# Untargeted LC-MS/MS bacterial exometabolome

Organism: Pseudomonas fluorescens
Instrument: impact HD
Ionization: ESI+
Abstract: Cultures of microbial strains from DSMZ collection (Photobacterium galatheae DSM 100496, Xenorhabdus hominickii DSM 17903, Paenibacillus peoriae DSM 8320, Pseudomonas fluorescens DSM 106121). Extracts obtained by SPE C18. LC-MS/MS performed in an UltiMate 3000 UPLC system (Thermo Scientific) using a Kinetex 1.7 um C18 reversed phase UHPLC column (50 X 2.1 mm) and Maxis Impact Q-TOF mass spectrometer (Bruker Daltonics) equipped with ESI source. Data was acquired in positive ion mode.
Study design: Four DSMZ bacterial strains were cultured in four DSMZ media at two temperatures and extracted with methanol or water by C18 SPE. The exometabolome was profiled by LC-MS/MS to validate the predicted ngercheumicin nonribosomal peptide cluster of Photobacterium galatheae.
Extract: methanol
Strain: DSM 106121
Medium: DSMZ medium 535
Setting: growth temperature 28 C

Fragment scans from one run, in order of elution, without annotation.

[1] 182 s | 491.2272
{217.1089 | 1000; 376.1586 | 755; 120.0410 | 649; 245.1070 | 590; 104.0097 | 583; 263.1197 | 490; 201.0791 | 488; 229.0773 | 415; 116.0302 | 400; 229.1312 | 236; 360.1803 | 217; 70.0136 | 211; 377.1616 | 179; 181.0680 | 179; 491.2280 | 169; 218.1124 | 150; 328.1514 | 137; 246.1104 | 100; 136.0392 | 99; 358.1466 | 79; 264.1230 | 73; 173.0800 | 66; 202.0821 | 63; 230.0803 | 61; 121.0443 | 56; 378.1579 | 53; 361.1828 | 45; 235.1208 | 37}

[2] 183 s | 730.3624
{244.1439 | 1000; 730.3632 | 921; 413.2305 | 364; 217.1090 | 286; 244.1077 | 227; 340.1201 | 188; 728.4117 | 181; 226.1310 | 141; 245.1474 | 138; 488.2823 | 129; 245.1072 | 129; 70.0134 | 126; 147.0780 | 91; 391.2239 | 86; 129.0643 | 82; 229.1310 | 81; 316.1717 | 71; 211.1181 | 68; 183.1206 | 66; 459.1998 | 52; 344.1692 | 51; 120.0404 | 49; 296.1432 | 48; 86.0489 | 47; 136.0392 | 46; 261.1028 | 45; 710.4017 | 44; 218.1121 | 43}

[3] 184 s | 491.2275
{217.1089 | 1000; 376.1586 | 718; 120.0409 | 698; 245.1071 | 628; 104.0097 | 621; 263.1195 | 507; 229.1317 | 500; 201.0788 | 483; 229.0775 | 423; 116.0299 | 409; 70.0136 | 262; 360.1805 | 224; 136.0386 | 196; 181.0678 | 188; 377.1616 | 174; 491.2287 | 162; 218.1122 | 154; 328.1512 | 133; 246.1106 | 102; 358.1464 | 89; 121.0444 | 74; 264.1223 | 71; 235.1221 | 70; 230.1353 | 65; 202.0818 | 60; 230.0806 | 59; 173.0805 | 58; 361.1833 | 50}

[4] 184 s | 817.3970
{727.2219 | 1000; 629.2422 | 558; 728.2255 | 324; 213.0982 | 225; 817.3983 | 222; 808.4993 | 207; 680.4000 | 192; 630.2447 | 191; 129.0641 | 179; 259.0725 | 163; 508.2730 | 151; 581.3278 | 150; 482.1843 | 149; 468.2400 | 146; 580.1650 | 133; 353.1334 | 127; 768.4069 | 125; 768.9081 | 112; 228.1477 | 106; 277.0841 | 99; 809.5014 | 97; 226.0951 | 96; 244.1077 | 93; 607.3453 | 92; 729.2269 | 87; 339.1889 | 84; 681.4012 | 76; 695.4064 | 76}

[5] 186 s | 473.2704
{217.1090 | 1000; 473.2716 | 821; 376.2131 | 634; 279.1526 | 581; 245.1074 | 545; 120.0410 | 517; 70.0137 | 263; 360.1808 | 192; 126.0163 | 185; 377.2164 | 147; 218.1123 | 142; 263.1194 | 141; 195.0855 | 131; 98.0156 | 125; 167.0868 | 108; 280.1557 | 101; 229.1316 | 90; 246.1105 | 86; 342.1686 | 84; 121.0446 | 47; 361.1846 | 43; 264.1233 | 26; 132.0645 | 25; 183.1211 | 23; 233.1423 | 22}

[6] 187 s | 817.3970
{727.2220 | 1000; 244.1077 | 849; 229.1318 | 581; 629.2419 | 577; 213.0986 | 438; 530.2938 | 355; 440.2445 | 304; 728.2249 | 273; 326.1925 | 268; 508.2725 | 243; 129.0644 | 232; 427.2478 | 202; 808.4995 | 201; 630.2462 | 187; 680.3994 | 174; 245.1079 | 168; 259.0735 | 165; 482.1824 | 165; 817.4061 | 162; 607.3436 | 149; 581.3296 | 149; 468.2414 | 140; 531.2986 | 138; 814.4339 | 131; 815.4435 | 130; 228.1472 | 126; 580.1651 | 124; 809.4999 | 118}

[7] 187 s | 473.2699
{217.1089 | 1000; 473.2711 | 789; 376.2126 | 626; 279.1523 | 604; 245.1070 | 563; 120.0409 | 545; 70.0135 | 274; 360.1805 | 199; 126.0162 | 190; 263.1198 | 151; 218.1120 | 149; 377.2159 | 142; 195.0852 | 141; 167.0863 | 119; 98.0156 | 113; 280.1550 | 108; 246.1100 | 85; 342.1680 | 83; 229.1316 | 63; 121.0445 | 52; 183.1198 | 47; 361.1840 | 43; 132.0645 | 30; 211.1186 | 27; 264.1223 | 24; 233.1419 | 23}

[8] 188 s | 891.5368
{566.3282 | 1000; 326.1934 | 824; 891.5372 | 742; 453.2391 | 548; 538.3321 | 331; 229.1314 | 329; 567.3304 | 310; 327.1964 | 150; 340.1488 | 129; 454.2417 | 125; 530.2944 | 119; 539.3351 | 92; 425.2430 | 91; 663.3833 | 69; 549.3016 | 60; 226.0950 | 57; 568.3332 | 55; 339.1893 | 49; 211.1189 | 48; 230.1354 | 48; 436.2135 | 43; 155.0479 | 41; 531.2969 | 39; 550.3008 | 38; 183.1198 | 34; 521.3044 | 32; 408.2163 | 32; 356.1808 | 27}

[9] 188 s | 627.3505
{383.2186 | 1000; 229.1316 | 857; 286.1587 | 355; 627.3529 | 332; 155.0479 | 322; 217.1092 | 259; 384.2220 | 220; 245.1069 | 215; 337.2102 | 147; 365.2071 | 129; 230.1342 | 114; 530.2944 | 106; 183.1202 | 101; 484.2873 | 80; 70.0133 | 75; 512.2837 | 75; 252.1138 | 71; 399.1933 | 67; 127.0482 | 66; 287.1622 | 61; 120.0408 | 58; 268.1465 | 51; 302.1336 | 50; 211.1184 | 50; 240.1486 | 48; 480.2769 | 45; 531.2985 | 42; 270.1269 | 41}

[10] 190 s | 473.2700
{217.1087 | 1000; 473.2705 | 697; 279.1527 | 610; 120.0407 | 603; 376.2122 | 595; 245.1069 | 559; 70.0135 | 353; 360.1811 | 178; 126.0163 | 178; 263.1190 | 172; 98.0155 | 170; 218.1118 | 161; 195.0853 | 142; 183.1197 | 130; 377.2153 | 127; 342.1688 | 94; 167.0866 | 91; 211.1191 | 89; 280.1562 | 89; 246.1099 | 86; 229.1320 | 74; 121.0446 | 60; 86.0496 | 59; 361.1839 | 43; 169.1031 | 42; 132.0647 | 37; 197.1010 | 36; 233.1422 | 31}

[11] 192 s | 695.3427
{374.1604 | 1000; 227.0792 | 707; 695.3423 | 695; 473.2340 | 605; 326.1570 | 572; 245.1067 | 494; 445.2377 | 370; 217.1090 | 341; 120.0409 | 220; 548.2689 | 216; 375.1638 | 215; 223.0836 | 165; 474.2377 | 150; 229.1311 | 142; 199.0805 | 139; 620.3084 | 110; 327.1595 | 106; 592.3134 | 101; 446.2411 | 100; 183.1205 | 86; 228.0820 | 86; 246.1102 | 81; 346.1631 | 75; 247.1221 | 74; 70.0135 | 73; 211.1182 | 70; 229.0942 | 70; 298.1589 | 69}

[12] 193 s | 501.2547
{230.0905 | 1000; 337.2101 | 244; 213.0621 | 225; 155.0483 | 196; 70.0138 | 172; 183.1206 | 155; 365.2072 | 130; 261.1033 | 126; 252.1134 | 113; 233.1062 | 107; 231.0925 | 107; 136.0389 | 91; 245.1066 | 85; 133.0238 | 81; 217.1090 | 67; 120.0409 | 65; 408.1836 | 65; 301.1741 | 61; 399.1927 | 54; 240.1485 | 53; 338.2136 | 41; 204.1117 | 39; 476.2495 | 38; 484.2873 | 37; 329.1722 | 34; 269.1418 | 32; 302.1341 | 31; 387.1934 | 28}

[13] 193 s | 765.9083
{229.1318 | 1000; 530.2946 | 475; 155.0481 | 157; 531.2982 | 155; 594.3239 | 142; 230.1347 | 130; 302.1345 | 99; 365.2071 | 91; 376.2119 | 82; 337.2093 | 69; 230.0910 | 57; 399.1936 | 50; 595.3261 | 49; 127.0479 | 46; 183.1206 | 40; 555.3140 | 38; 440.2439 | 38; 532.2984 | 34; 261.1038 | 32; 245.1072 | 32; 211.1188 | 32; 274.1357 | 31; 120.0411 | 31; 244.1071 | 28; 512.2848 | 27; 456.2766 | 27; 284.1204 | 27; 744.4131 | 25}

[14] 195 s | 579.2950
{229.1318 | 1000; 534.2161 | 135; 212.0775 | 132; 309.1294 | 130; 70.0139 | 127; 230.1347 | 119; 167.0497 | 86; 141.0662 | 76; 169.0661 | 75; 183.1202 | 56; 440.2442 | 54; 256.1088 | 53; 535.2203 | 45; 419.1840 | 42; 516.2053 | 40; 185.0636 | 39; 120.0410 | 32; 238.0978 | 31; 314.1370 | 30; 332.1465 | 30; 195.0490 | 28; 403.1870 | 28; 207.0867 | 28; 375.1933 | 28; 350.1219 | 27; 86.0489 | 26; 235.0853 | 26; 343.1835 | 26}

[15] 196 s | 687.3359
{229.1314 | 1000; 685.3690 | 218; 440.2435 | 208; 217.0574 | 177; 212.0776 | 151; 534.2172 | 147; 230.1350 | 124; 288.1019 | 82; 647.3050 | 67; 309.1308 | 60; 441.2468 | 52; 70.0135 | 51; 167.0500 | 50; 343.1845 | 48; 535.2199 | 43; 183.1203 | 41; 189.0584 | 35; 516.2090 | 35; 535.2593 | 32; 184.0800 | 31; 185.0625 | 29; 423.2161 | 29; 619.2779 | 28; 648.3058 | 25; 605.2551 | 24; 385.2335 | 24; 326.1576 | 23; 601.2645 | 22}

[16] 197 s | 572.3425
{473.2709 | 1000; 376.2127 | 363; 169.1026 | 342; 197.1014 | 295; 474.2739 | 288; 217.1090 | 224; 245.1069 | 193; 279.1524 | 159; 70.0135 | 115; 572.3434 | 99; 126.0162 | 88; 120.0409 | 87; 360.1804 | 87; 377.2159 | 83; 342.1690 | 66; 195.0855 | 63; 475.2769 | 49; 263.1193 | 48; 294.1649 | 42; 98.0155 | 41; 170.1059 | 36; 198.1045 | 35; 218.1120 | 31; 246.1101 | 30; 280.1556 | 28; 167.0863 | 26}

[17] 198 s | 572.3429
{473.2711 | 1000; 376.2128 | 354; 169.1025 | 343; 197.1014 | 298; 474.2740 | 284; 217.1088 | 199; 245.1071 | 192; 279.1525 | 155; 70.0136 | 116; 572.3441 | 100; 120.0412 | 92; 126.0164 | 85; 377.2162 | 82; 360.1804 | 82; 342.1680 | 64; 195.0854 | 57; 263.1194 | 48; 98.0157 | 47; 294.1647 | 45; 475.2766 | 44; 170.1059 | 36; 198.1043 | 36; 246.1099 | 32; 167.0862 | 28; 280.1563 | 27; 218.1124 | 26; 441.2434 | 26}

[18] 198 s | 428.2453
{298.1600 | 1000; 397.2358 | 951; 263.1195 | 763; 199.0810 | 439; 197.1015 | 427; 296.1805 | 399; 70.0137 | 361; 360.1806 | 298; 169.1023 | 241; 171.0820 | 235; 369.2393 | 229; 398.2387 | 222; 395.2561 | 178; 280.1484 | 171; 299.1634 | 170; 264.1227 | 127; 72.0297 | 109; 199.1173 | 78; 379.2242 | 75; 297.1810 | 75; 361.1835 | 65; 171.1188 | 60; 279.1520 | 58; 198.1049 | 55; 229.1313 | 54; 367.2596 | 53; 181.0683 | 50; 370.2413 | 47}

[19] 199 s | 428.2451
{298.1598 | 1000; 397.2354 | 958; 263.1194 | 819; 199.0808 | 438; 197.1014 | 427; 296.1806 | 411; 70.0136 | 356; 360.1799 | 284; 169.1027 | 231; 398.2391 | 222; 171.0820 | 214; 369.2394 | 212; 280.1479 | 182; 395.2565 | 176; 299.1631 | 162; 264.1224 | 135; 72.0299 | 105; 379.2238 | 90; 297.1815 | 85; 199.1176 | 71; 361.1826 | 63; 279.1520 | 61; 171.1185 | 57; 367.2579 | 55; 198.1050 | 53; 270.1618 | 53; 229.1317 | 52; 395.2227 | 47}

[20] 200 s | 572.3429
{473.2710 | 1000; 376.2129 | 349; 169.1026 | 349; 197.1015 | 322; 474.2737 | 293; 245.1071 | 220; 217.1090 | 210; 279.1524 | 169; 70.0136 | 121; 572.3447 | 98; 120.0411 | 97; 126.0163 | 95; 360.1801 | 83; 377.2154 | 78; 342.1684 | 69; 195.0853 | 68; 475.2784 | 54; 98.0157 | 45; 263.1196 | 44; 294.1643 | 41; 198.1043 | 41; 246.1098 | 39; 170.1057 | 35; 218.1120 | 34; 167.0866 | 31; 280.1554 | 27; 441.2442 | 24; 211.1189 | 22}

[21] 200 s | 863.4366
{863.4377 | 1000; 548.2697 | 601; 326.1572 | 473; 227.0793 | 345; 641.3312 | 266; 169.0661 | 200; 549.2722 | 182; 473.2339 | 148; 542.2592 | 142; 316.1502 | 118; 613.3352 | 107; 642.3332 | 104; 245.1069 | 97; 141.0665 | 92; 695.3428 | 88; 374.1606 | 86; 788.4028 | 86; 327.1601 | 82; 445.2362 | 75; 120.0409 | 73; 322.1616 | 70; 360.1797 | 70; 199.0813 | 67; 217.1086 | 66; 298.1556 | 66; 397.1990 | 60; 471.2191 | 59; 413.2099 | 56}

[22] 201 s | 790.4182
{790.4186 | 1000; 383.2188 | 990; 229.1314 | 470; 286.1585 | 250; 384.2217 | 213; 261.1032 | 197; 530.2939 | 157; 233.1055 | 143; 408.1832 | 102; 155.0480 | 89; 120.0409 | 75; 245.1067 | 72; 627.3508 | 67; 136.0389 | 66; 562.2645 | 66; 505.2402 | 64; 230.1348 | 59; 531.2979 | 49; 217.1087 | 48; 390.1714 | 39; 337.2100 | 38; 287.1620 | 38; 70.0137 | 32; 262.1069 | 30; 399.1933 | 29; 385.2239 | 29; 270.1257 | 28; 365.2072 | 28}

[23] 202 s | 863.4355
{863.4365 | 1000; 548.2692 | 645; 326.1562 | 438; 227.0792 | 360; 641.3300 | 270; 229.1321 | 213; 549.2719 | 207; 169.0662 | 186; 473.2336 | 158; 542.2585 | 152; 316.1502 | 133; 360.1807 | 123; 245.1067 | 119; 613.3343 | 114; 141.0661 | 105; 552.3734 | 101; 445.2384 | 94; 642.3320 | 90; 120.0408 | 88; 327.1607 | 86; 199.0806 | 81; 788.4015 | 78; 374.1603 | 77; 217.1082 | 76; 695.3447 | 73; 298.1568 | 67; 397.1980 | 65; 322.1604 | 63}

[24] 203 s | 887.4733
{887.4735 | 1000; 480.2769 | 456; 365.2071 | 335; 337.2100 | 217; 481.2800 | 123; 772.4072 | 112; 627.3514 | 89; 261.1036 | 76; 366.2100 | 75; 773.4105 | 54; 233.1057 | 54; 211.1188 | 51; 744.4119 | 47; 252.1133 | 46; 183.1201 | 44; 338.2136 | 41; 505.2413 | 40; 408.1821 | 39; 562.2643 | 39; 383.2194 | 39; 326.1939 | 37; 245.1069 | 35; 229.1314 | 35; 155.0485 | 32; 628.3550 | 31; 268.1469 | 30; 512.2831 | 29; 724.4075 | 28}

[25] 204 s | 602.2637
{217.1092 | 1000; 245.1069 | 426; 340.1192 | 373; 116.0299 | 260; 360.1799 | 227; 70.0135 | 200; 218.1122 | 169; 167.0498 | 159; 263.1191 | 158; 229.1307 | 138; 459.2009 | 106; 246.1098 | 87; 120.0411 | 85; 257.0748 | 83; 215.0600 | 78; 243.0581 | 64; 341.1207 | 63; 244.1072 | 56; 361.1852 | 49; 183.1198 | 43; 312.1212 | 40; 86.0490 | 33; 211.1182 | 33; 136.0396 | 29; 264.1244 | 27; 487.1927 | 26; 460.2013 | 26; 230.0885 | 26}

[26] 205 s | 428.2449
{397.2349 | 1000; 298.1595 | 961; 263.1193 | 775; 199.0810 | 444; 70.0138 | 443; 296.1799 | 427; 197.1010 | 424; 169.1029 | 255; 171.0818 | 251; 360.1797 | 246; 395.2556 | 209; 398.2380 | 208; 369.2396 | 188; 280.1486 | 178; 299.1627 | 167; 264.1229 | 134; 379.2235 | 104; 72.0294 | 95; 297.1825 | 85; 199.1154 | 82; 279.1522 | 80; 229.1312 | 79; 361.1841 | 74; 120.0410 | 59; 198.1043 | 56; 116.0295 | 53; 367.2598 | 52; 181.0672 | 51}

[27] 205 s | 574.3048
{187.0792 | 1000; 116.0300 | 604; 473.2713 | 295; 229.1311 | 258; 215.0776 | 204; 110.0296 | 179; 461.2706 | 139; 251.1286 | 120; 70.0140 | 113; 211.1182 | 106; 366.1649 | 103; 169.1026 | 99; 197.1009 | 99; 495.2161 | 92; 572.3425 | 88; 376.2104 | 85; 183.1204 | 82; 188.0821 | 81; 142.0506 | 77; 474.2747 | 73; 223.1314 | 70; 479.2574 | 62; 326.1928 | 59; 477.2053 | 59; 217.1089 | 56; 344.1318 | 51; 462.2717 | 47; 127.0482 | 46}

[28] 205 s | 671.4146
{473.2707 | 1000; 474.2735 | 283; 376.2122 | 193; 245.1066 | 94; 360.1799 | 82; 217.1091 | 70; 279.1523 | 69; 229.1316 | 57; 120.0412 | 53; 342.1690 | 50; 475.2766 | 46; 377.2159 | 44; 195.0853 | 37; 199.1173 | 37; 171.1185 | 33; 126.0159 | 31; 70.0135 | 29; 263.1196 | 25}

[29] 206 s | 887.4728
{887.4730 | 1000; 480.2765 | 469; 383.2184 | 450; 365.2068 | 389; 337.2099 | 282; 627.3505 | 251; 229.1310 | 161; 482.2914 | 125; 772.4081 | 125; 481.2795 | 124; 261.1038 | 93; 245.1068 | 89; 366.2104 | 81; 628.3541 | 80; 384.2214 | 78; 233.1054 | 70; 252.1129 | 67; 183.1203 | 64; 217.1085 | 62; 211.1186 | 59; 338.2114 | 59; 408.1823 | 59; 360.1786 | 58; 155.0480 | 53; 773.4111 | 52; 562.2640 | 52; 744.4120 | 50; 244.1071 | 47}

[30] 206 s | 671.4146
{473.2707 | 1000; 474.2733 | 282; 376.2122 | 186; 245.1071 | 106; 360.1802 | 83; 217.1082 | 69; 279.1520 | 67; 229.1314 | 61; 475.2775 | 54; 342.1694 | 50; 377.2155 | 45; 195.0851 | 39; 120.0408 | 38; 199.1171 | 33; 126.0163 | 31; 70.0138 | 29; 171.1179 | 27; 263.1190 | 26; 167.0859 | 21; 361.1838 | 20}

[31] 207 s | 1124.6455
{926.5057 | 1000; 927.5035 | 639; 1124.6455 | 607; 781.4645 | 500; 583.3238 | 433; 552.3738 | 289; 782.4654 | 259; 928.5089 | 234; 229.1318 | 222; 584.3206 | 187; 827.4339 | 163; 594.3245 | 143; 344.1689 | 135; 455.2588 | 134; 472.2344 | 125; 360.1804 | 122; 653.4030 | 121; 342.1690 | 115; 574.3574 | 111; 553.3778 | 93; 783.4638 | 89; 828.4343 | 78; 440.2433 | 77; 682.3932 | 68; 585.3253 | 66; 230.0904 | 62; 244.1084 | 61; 829.4404 | 57}

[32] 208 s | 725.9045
{245.0920 | 1000; 583.3226 | 257; 624.3723 | 201; 246.0955 | 118; 296.1806 | 106; 525.3004 | 97; 584.3251 | 94; 606.3611 | 91; 395.2558 | 82; 455.2587 | 73; 625.3753 | 72; 230.0900 | 72; 342.1696 | 60; 355.1485 | 50; 508.2734 | 50; 409.2005 | 49; 607.3599 | 48; 197.1013 | 47; 473.2715 | 46; 472.2864 | 39; 507.2893 | 39; 426.2267 | 37; 373.1611 | 34; 555.3264 | 33; 361.2039 | 33; 70.0137 | 33; 202.0914 | 33; 229.1315 | 33}

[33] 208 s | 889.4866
{383.2189 | 1000; 887.4743 | 929; 889.4877 | 772; 480.2761 | 462; 627.3512 | 441; 365.2074 | 434; 229.1314 | 420; 482.2913 | 282; 337.2104 | 254; 384.2218 | 212; 245.1051 | 170; 628.3552 | 169; 217.1078 | 151; 772.4077 | 137; 261.1035 | 129; 481.2790 | 115; 360.1799 | 107; 286.1593 | 104; 183.1203 | 103; 211.1194 | 97; 244.1078 | 92; 155.0481 | 90; 233.1057 | 81; 408.1823 | 80; 263.1186 | 77; 366.2088 | 76; 399.1926 | 74; 326.1923 | 68}

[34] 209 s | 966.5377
{360.1804 | 1000; 361.1837 | 223; 508.2730 | 215; 409.1996 | 129; 607.3453 | 108; 263.1194 | 89; 509.2764 | 61; 480.2770 | 41; 381.2033 | 40; 608.3480 | 38; 459.2540 | 37; 410.2029 | 27; 362.1858 | 27}

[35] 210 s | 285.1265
{140.9935 | 1000; 112.9929 | 166; 109.0587 | 119; 127.0735 | 119; 141.9788 | 102; 126.0899 | 74; 84.9919 | 54; 143.9957 | 52; 221.1064 | 50; 161.0246 | 48; 239.1146 | 38; 144.1022 | 32; 87.0089 | 30; 67.9606 | 28; 87.9930 | 28; 195.0274 | 27; 106.0218 | 26; 115.0096 | 23; 213.0412 | 22; 83.0365 | 21}

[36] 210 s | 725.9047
{245.0918 | 1000; 583.3228 | 256; 624.3721 | 201; 246.0954 | 131; 296.1803 | 108; 525.3004 | 88; 584.3239 | 84; 473.2721 | 83; 606.3605 | 82; 229.1315 | 75; 230.0909 | 72; 455.2590 | 72; 395.2549 | 68; 625.3747 | 67; 508.2752 | 61; 342.1675 | 60; 244.1082 | 58; 409.2015 | 53; 197.1022 | 51; 355.1484 | 51; 70.0137 | 42; 360.1813 | 39; 607.3568 | 39; 169.1012 | 37; 472.2851 | 35; 426.2278 | 34; 86.0489 | 33; 507.2917 | 32}

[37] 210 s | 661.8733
{245.0920 | 1000; 496.3091 | 190; 583.3228 | 187; 397.2352 | 162; 246.0948 | 118; 298.1596 | 100; 455.2587 | 88; 229.1318 | 86; 342.1698 | 72; 584.3266 | 68; 497.3123 | 62; 297.1718 | 53; 244.1083 | 49; 360.1801 | 48; 344.1714 | 46; 70.0131 | 44; 355.1495 | 43; 86.0488 | 40; 199.0793 | 39; 197.1011 | 36; 593.3675 | 35; 398.2367 | 35; 296.1816 | 33; 217.1093 | 32; 555.3286 | 32; 148.0264 | 31; 227.0798 | 31; 427.2624 | 30}

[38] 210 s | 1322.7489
{360.1802 | 1000; 827.4345 | 767; 1322.7491 | 476; 828.4374 | 323; 361.1841 | 249; 496.3083 | 223; 583.3227 | 169; 397.2346 | 145; 508.2734 | 142; 607.3453 | 137; 829.4371 | 105; 1078.6458 | 94; 497.3130 | 71; 1079.6429 | 69; 950.5826 | 61; 383.2204 | 61; 627.3534 | 60; 926.5050 | 60; 988.5196 | 59; 459.2555 | 56; 263.1205 | 52; 628.3524 | 50; 298.1606 | 48; 1319.7225 | 48; 455.2576 | 47; 229.1329 | 46; 593.3621 | 45; 584.3268 | 44}

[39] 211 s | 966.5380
{360.1804 | 1000; 508.2734 | 224; 361.1835 | 221; 409.1998 | 149; 263.1196 | 101; 607.3457 | 98; 509.2763 | 60; 480.2772 | 50; 381.2033 | 44; 459.2546 | 38; 608.3481 | 36; 410.2029 | 33; 362.1863 | 28}

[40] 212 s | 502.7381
{502.7386 | 1000; 429.2011 | 791; 120.0411 | 503; 407.1862 | 423; 429.7033 | 395; 273.1413 | 269; 407.6883 | 238; 480.7261 | 224; 420.1940 | 161; 481.2260 | 144; 396.6923 | 125; 430.2028 | 115; 245.1431 | 113; 380.6700 | 111; 70.0137 | 110; 188.1152 | 110; 371.6655 | 99; 229.1310 | 97; 358.6564 | 97; 493.7309 | 94; 231.1261 | 92; 420.6958 | 86; 323.1564 | 80; 287.1222 | 75; 244.1074 | 73; 474.1971 | 72; 397.1969 | 72; 349.6530 | 63}

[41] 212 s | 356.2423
{154.1255 | 1000; 243.1487 | 440; 197.1383 | 206; 211.1557 | 178; 98.0519 | 122; 155.1290 | 83; 86.0493 | 72; 239.1535 | 50; 244.1534 | 44; 110.0289 | 25; 70.0135 | 25; 112.0707 | 24; 118.0454 | 21; 120.0414 | 20}

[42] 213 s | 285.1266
{140.9940 | 1000; 112.9939 | 234; 141.9784 | 158; 127.0737 | 150; 109.0591 | 136; 110.0310 | 87; 126.0890 | 69; 144.1033 | 54; 129.0642 | 52; 143.9952 | 51; 241.1102 | 48; 84.9943 | 45; 267.1162 | 40; 87.0089 | 35; 239.1202 | 35; 143.0000 | 32; 110.0647 | 32; 221.1031 | 31; 138.9718 | 26; 79.9661 | 25; 113.9775 | 25; 249.1171 | 23; 156.0437 | 22; 222.0884 | 22; 84.0334 | 22; 122.9791 | 22; 148.0416 | 22; 155.0473 | 22}

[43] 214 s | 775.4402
{344.1693 | 1000; 624.3729 | 348; 583.3228 | 335; 227.0795 | 241; 345.1727 | 163; 525.3015 | 144; 296.1805 | 138; 606.3611 | 126; 625.3757 | 125; 584.3267 | 114; 395.2563 | 101; 199.0810 | 87; 455.2583 | 81; 230.0910 | 81; 229.0951 | 73; 508.2755 | 71; 409.2004 | 67; 607.3571 | 59; 197.1013 | 59; 426.2281 | 55; 342.1680 | 55; 247.1079 | 51; 474.2754 | 48; 507.2888 | 48; 472.2369 | 47; 454.2232 | 47; 326.1577 | 46; 526.3038 | 44}

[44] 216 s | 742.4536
{441.3008 | 1000; 211.1187 | 946; 183.1202 | 673; 155.0482 | 518; 742.4548 | 472; 324.2144 | 408; 399.1935 | 346; 512.2832 | 321; 625.3708 | 307; 231.1472 | 303; 484.2870 | 270; 442.3033 | 266; 302.1345 | 254; 284.1218 | 195; 127.0478 | 180; 597.3748 | 175; 626.3744 | 136; 245.1063 | 131; 371.1980 | 130; 513.2873 | 124; 229.1312 | 121; 212.1219 | 119; 217.1085 | 89; 485.2893 | 89; 120.0410 | 88; 370.2013 | 87; 325.2188 | 86; 274.1363 | 80}

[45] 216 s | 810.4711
{360.1803 | 1000; 361.1835 | 231; 263.1195 | 204; 638.3513 | 44; 200.1127 | 38; 459.2543 | 37; 264.1227 | 34; 362.1853 | 33; 229.1314 | 27; 228.1106 | 27; 308.1810 | 23; 197.1008 | 21}

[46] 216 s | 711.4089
{344.1692 | 1000; 227.0791 | 317; 496.3088 | 269; 583.3238 | 251; 397.2349 | 222; 273.1159 | 200; 199.0809 | 192; 345.1728 | 176; 229.1313 | 126; 455.2592 | 120; 298.1597 | 117; 584.3276 | 112; 229.0950 | 102; 497.3128 | 84; 247.1082 | 79; 342.1685 | 73; 398.2377 | 65; 245.1143 | 60; 86.0491 | 58; 326.1569 | 53; 326.1929 | 52; 345.6990 | 49; 296.1792 | 48; 297.1723 | 48; 228.0829 | 46; 70.0134 | 46; 197.1012 | 45; 555.3292 | 44}

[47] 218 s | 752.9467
{360.1800 | 1000; 263.1196 | 266; 361.1835 | 239; 255.0924 | 65; 751.4376 | 54; 473.2706 | 50; 283.0894 | 48; 264.1235 | 44; 229.1318 | 42; 459.2547 | 31; 362.1858 | 29; 638.3525 | 29; 474.2769 | 28; 211.1191 | 25; 195.0851 | 21; 380.1497 | 20}

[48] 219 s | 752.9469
{360.1801 | 1000; 263.1194 | 259; 361.1828 | 234; 751.4385 | 54; 264.1223 | 41; 459.2535 | 33; 362.1857 | 32; 229.1323 | 32; 638.3523 | 31; 255.0923 | 28; 473.2708 | 25; 211.1189 | 25; 650.3891 | 21; 283.0899 | 21; 183.1208 | 20}

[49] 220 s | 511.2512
{227.0942 | 1000; 255.0923 | 875; 283.0904 | 191; 228.0976 | 162; 256.0956 | 160; 130.0267 | 105; 229.1317 | 99; 70.0135 | 46; 284.0940 | 28; 410.1872 | 23}

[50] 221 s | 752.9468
{360.1798 | 1000; 263.1193 | 259; 361.1831 | 240; 751.4412 | 54; 264.1229 | 46; 362.1853 | 34; 638.3495 | 31; 459.2544 | 29; 229.1315 | 26; 211.1187 | 26; 308.1815 | 22; 195.0850 | 21; 70.0135 | 20}

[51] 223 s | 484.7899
{397.2357 | 1000; 298.1600 | 696; 70.0138 | 387; 296.1801 | 324; 199.0799 | 299; 132.0646 | 277; 395.2570 | 250; 297.1720 | 247; 398.2388 | 236; 197.1013 | 228; 473.2711 | 221; 120.0408 | 204; 279.1523 | 202; 86.0493 | 189; 369.2390 | 176; 217.1082 | 156; 468.3138 | 151; 342.1688 | 150; 478.2979 | 141; 280.1494 | 137; 169.1030 | 124; 171.0825 | 119; 376.2130 | 110; 245.1064 | 109; 297.6729 | 105; 299.1614 | 98; 229.1322 | 93; 395.2218 | 87}
